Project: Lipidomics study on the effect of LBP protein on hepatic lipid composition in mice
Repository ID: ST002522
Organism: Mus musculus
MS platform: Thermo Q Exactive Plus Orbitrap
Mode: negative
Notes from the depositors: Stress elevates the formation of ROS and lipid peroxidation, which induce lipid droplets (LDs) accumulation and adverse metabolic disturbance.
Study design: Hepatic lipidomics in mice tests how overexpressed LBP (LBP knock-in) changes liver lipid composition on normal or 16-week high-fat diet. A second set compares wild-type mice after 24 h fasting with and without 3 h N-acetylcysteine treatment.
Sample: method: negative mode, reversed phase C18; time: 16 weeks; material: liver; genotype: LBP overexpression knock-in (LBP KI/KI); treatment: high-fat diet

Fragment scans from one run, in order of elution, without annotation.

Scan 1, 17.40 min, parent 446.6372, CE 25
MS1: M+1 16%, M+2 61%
126.903, 100 / 174.954, 5 / 242.939, 3

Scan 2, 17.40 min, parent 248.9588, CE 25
112.984, 100 / 136.909, 2

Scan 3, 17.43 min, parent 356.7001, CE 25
356.700, 100 / 126.903, 70 / 310.906, 7 / 168.209, 4 / 270.004, 3 / 194.959, 3 / 168.044, 3 / 197.224, 3 / 94.923, 3

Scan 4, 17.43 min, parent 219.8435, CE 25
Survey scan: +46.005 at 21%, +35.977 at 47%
219.844, 100 / 160.840, 8 / 161.855, 4 / 129.865, 2

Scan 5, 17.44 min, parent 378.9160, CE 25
174.954, 100 / 184.862, 14 / 242.941, 14 / 144.907, 7 / 76.988, 6

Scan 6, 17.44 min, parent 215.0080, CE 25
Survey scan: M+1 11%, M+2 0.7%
215.008, 100 / 215.057, 1 / 215.047, 1

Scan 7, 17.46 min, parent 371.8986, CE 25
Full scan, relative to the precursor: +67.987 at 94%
235.926, 100 / 192.089, 54 / 119.152, 46 / 280.064, 44

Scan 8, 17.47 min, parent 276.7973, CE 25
276.797, 100 / 126.903, 36 / 227.923, 1 / 92.926, 1

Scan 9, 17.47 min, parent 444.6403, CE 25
126.903, 100

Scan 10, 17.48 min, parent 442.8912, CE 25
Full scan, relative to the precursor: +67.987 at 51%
102.955, 100 / 238.929, 38 / 227.896, 31 / 433.121, 17 / 227.874, 16 / 112.984, 16 / 79.925, 14 / 92.101, 14

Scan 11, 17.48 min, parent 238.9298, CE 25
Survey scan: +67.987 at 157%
102.955, 100 / 223.027, 16 / 126.903, 15 / 195.137, 11 / 112.984, 9 / 195.101, 5 / 151.111, 5 / 171.010, 5 / 172.041, 3 / 155.157, 3

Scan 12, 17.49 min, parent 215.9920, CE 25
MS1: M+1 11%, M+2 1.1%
215.992, 100 / 144.007, 2 / 157.861, 2 / 125.871, 2

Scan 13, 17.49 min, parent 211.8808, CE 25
126.903, 100 / 211.881, 21

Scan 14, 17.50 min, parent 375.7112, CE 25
375.712, 100 / 183.911, 14 / 239.901, 9 / 108.067, 8 / 158.192, 8 / 311.325, 8 / 265.784, 8 / 181.985, 7 / 128.053, 7

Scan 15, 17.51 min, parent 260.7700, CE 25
126.903, 100 / 260.770, 78 / 187.096, 31 / 125.095, 10 / 201.132, 3

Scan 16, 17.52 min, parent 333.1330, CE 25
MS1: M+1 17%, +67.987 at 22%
265.146, 100 / 112.984, 6 / 306.132, 2 / 278.911, 2

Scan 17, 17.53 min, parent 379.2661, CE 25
174.954, 100 / 242.941, 19 / 246.853, 7 / 227.044, 7

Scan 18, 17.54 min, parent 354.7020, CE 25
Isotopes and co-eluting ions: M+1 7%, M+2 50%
354.702, 100 / 126.903, 75 / 301.547, 2 / 229.494, 2 / 92.402, 2 / 220.851, 2 / 115.366, 2 / 176.753, 2

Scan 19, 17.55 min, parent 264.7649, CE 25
126.903, 100 / 264.765, 87 / 96.958, 17 / 112.984, 3 / 220.813, 3 / 152.014, 3 / 110.941, 3

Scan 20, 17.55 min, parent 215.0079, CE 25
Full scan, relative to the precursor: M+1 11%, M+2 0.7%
215.008, 100 / 215.057, 1 / 214.959, 1 / 215.047, 1 / 214.969, 1

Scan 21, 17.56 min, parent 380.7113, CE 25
126.903, 100 / 380.712, 49 / 228.887, 4 / 264.874, 2

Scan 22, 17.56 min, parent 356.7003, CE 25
356.700, 100 / 126.903, 74 / 110.934, 2 / 92.925, 2

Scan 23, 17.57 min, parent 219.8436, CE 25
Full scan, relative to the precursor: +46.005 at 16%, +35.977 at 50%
219.844, 100 / 160.840, 8 / 161.855, 3 / 129.866, 2

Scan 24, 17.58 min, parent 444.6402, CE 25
126.903, 100

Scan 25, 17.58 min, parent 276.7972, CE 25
276.797, 100 / 126.903, 40

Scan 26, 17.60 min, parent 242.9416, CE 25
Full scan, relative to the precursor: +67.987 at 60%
174.954, 100 / 146.959, 25 / 184.861, 6 / 126.903, 6 / 225.148, 4 / 125.095, 3 / 168.033, 3 / 189.064, 3 / 189.006, 3 / 122.892, 2

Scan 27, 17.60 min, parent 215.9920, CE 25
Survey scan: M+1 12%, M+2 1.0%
215.992, 100 / 157.861, 2 / 144.007, 2 / 125.871, 2

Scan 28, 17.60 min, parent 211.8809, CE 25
126.903, 100 / 211.881, 23

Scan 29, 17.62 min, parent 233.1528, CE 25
233.153, 100 / 159.064, 28 / 164.925, 23 / 188.941, 18 / 97.064, 16 / 116.919, 11 / 100.924, 10 / 176.941, 9 / 136.931, 5 / 144.951, 5

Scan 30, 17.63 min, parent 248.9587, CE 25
112.984, 100 / 136.908, 3 / 180.970, 3 / 154.972, 3 / 126.904, 3 / 180.912, 2

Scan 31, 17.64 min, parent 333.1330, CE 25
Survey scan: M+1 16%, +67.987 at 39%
265.146, 100 / 265.179, 4 / 112.984, 3

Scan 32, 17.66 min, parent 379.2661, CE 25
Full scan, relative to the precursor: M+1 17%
174.954, 100 / 242.942, 15 / 184.862, 14 / 126.903, 7

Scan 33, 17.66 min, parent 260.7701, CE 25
126.903, 100 / 260.770, 84 / 187.095, 42 / 125.095, 13 / 227.840, 7 / 207.921, 4 / 117.874, 3 / 224.841, 3 / 76.950, 3 / 225.937, 3

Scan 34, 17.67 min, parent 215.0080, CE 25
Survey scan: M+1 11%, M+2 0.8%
215.008, 100 / 214.958, 1

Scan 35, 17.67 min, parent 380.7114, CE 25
126.903, 100 / 380.711, 69

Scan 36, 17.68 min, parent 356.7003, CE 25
356.700, 100 / 126.903, 62 / 229.790, 6 / 268.850, 4 / 176.948, 3

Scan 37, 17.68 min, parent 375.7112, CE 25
375.711, 100 / 183.912, 30 / 168.045, 26 / 239.900, 21

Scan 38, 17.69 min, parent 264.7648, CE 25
126.903, 100 / 264.765, 73 / 96.958, 24 / 180.947, 4

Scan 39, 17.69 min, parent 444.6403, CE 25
126.903, 100 / 230.241, 2

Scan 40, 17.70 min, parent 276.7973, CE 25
276.797, 100 / 126.903, 36 / 92.926, 1

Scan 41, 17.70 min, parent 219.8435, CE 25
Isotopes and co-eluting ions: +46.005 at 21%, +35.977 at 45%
219.844, 100 / 160.840, 10 / 161.855, 3 / 129.865, 2 / 96.006, 1

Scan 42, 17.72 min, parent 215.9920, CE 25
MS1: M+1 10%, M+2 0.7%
215.991, 100 / 157.861, 3 / 144.007, 2 / 125.871, 2

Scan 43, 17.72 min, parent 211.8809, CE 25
126.903, 100 / 211.881, 23

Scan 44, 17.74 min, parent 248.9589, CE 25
112.984, 100 / 126.903, 3 / 136.908, 2 / 158.938, 2 / 99.924, 2

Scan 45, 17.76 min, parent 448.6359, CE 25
448.636, 100 / 126.903, 58 / 87.645, 2 / 98.260, 2 / 78.662, 1 / 301.544, 1 / 101.907, 1 / 268.487, 1 / 126.210, 1

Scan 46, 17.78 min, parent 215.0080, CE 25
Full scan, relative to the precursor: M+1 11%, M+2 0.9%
215.008, 100 / 215.057, 1 / 214.959, 1

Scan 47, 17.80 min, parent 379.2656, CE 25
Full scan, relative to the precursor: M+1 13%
174.954, 100 / 242.943, 13 / 229.781, 9 / 350.955, 7 / 168.042, 7 / 311.166, 7 / 270.249, 7 / 366.956, 6 / 110.937, 6

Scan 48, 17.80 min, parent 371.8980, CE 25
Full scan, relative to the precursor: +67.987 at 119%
235.924, 100 / 370.110, 31 / 92.063, 30 / 273.978, 27

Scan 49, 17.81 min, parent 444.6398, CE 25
126.903, 100

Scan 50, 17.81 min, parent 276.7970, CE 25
276.797, 100 / 126.903, 41 / 92.926, 2 / 209.076, 1

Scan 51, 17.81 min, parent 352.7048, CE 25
352.705, 100 / 126.903, 62 / 146.937, 3 / 110.943, 2 / 118.848, 1

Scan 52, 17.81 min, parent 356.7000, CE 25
356.700, 100 / 126.903, 67 / 344.392, 2

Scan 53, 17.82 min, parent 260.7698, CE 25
126.903, 100 / 260.770, 83 / 187.095, 32 / 125.095, 9 / 257.110, 3 / 136.037, 3

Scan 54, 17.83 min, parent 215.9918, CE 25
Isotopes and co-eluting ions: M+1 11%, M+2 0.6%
215.992, 100 / 157.861, 3 / 125.872, 3 / 144.007, 2

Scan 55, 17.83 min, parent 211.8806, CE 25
126.903, 100 / 211.881, 22

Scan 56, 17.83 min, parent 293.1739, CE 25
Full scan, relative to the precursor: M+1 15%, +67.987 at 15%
236.103, 100 / 221.153, 71 / 293.176, 52 / 220.145, 20 / 156.894, 7 / 126.904, 6 / 193.159, 4 / 157.011, 4

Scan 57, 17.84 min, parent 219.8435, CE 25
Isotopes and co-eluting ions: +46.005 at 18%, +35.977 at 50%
219.844, 100 / 160.840, 15 / 161.856, 3 / 129.865, 2 / 144.888, 1

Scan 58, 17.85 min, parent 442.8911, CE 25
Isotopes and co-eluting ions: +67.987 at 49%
102.955, 100 / 238.930, 28 / 144.893, 24 / 112.984, 23 / 170.941, 17 / 126.904, 17 / 103.984, 16

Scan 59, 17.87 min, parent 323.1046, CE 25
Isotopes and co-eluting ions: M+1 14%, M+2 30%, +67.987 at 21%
265.146, 100 / 323.106, 16 / 186.928, 6 / 126.903, 5 / 254.917, 5 / 186.857, 5 / 168.030, 4 / 254.985, 4

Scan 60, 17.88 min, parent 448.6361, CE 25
448.636, 100 / 126.903, 43 / 112.157, 2 / 98.267, 2 / 110.938, 1 / 76.291, 1 / 228.933, 1 / 75.362, 1 / 93.644, 1
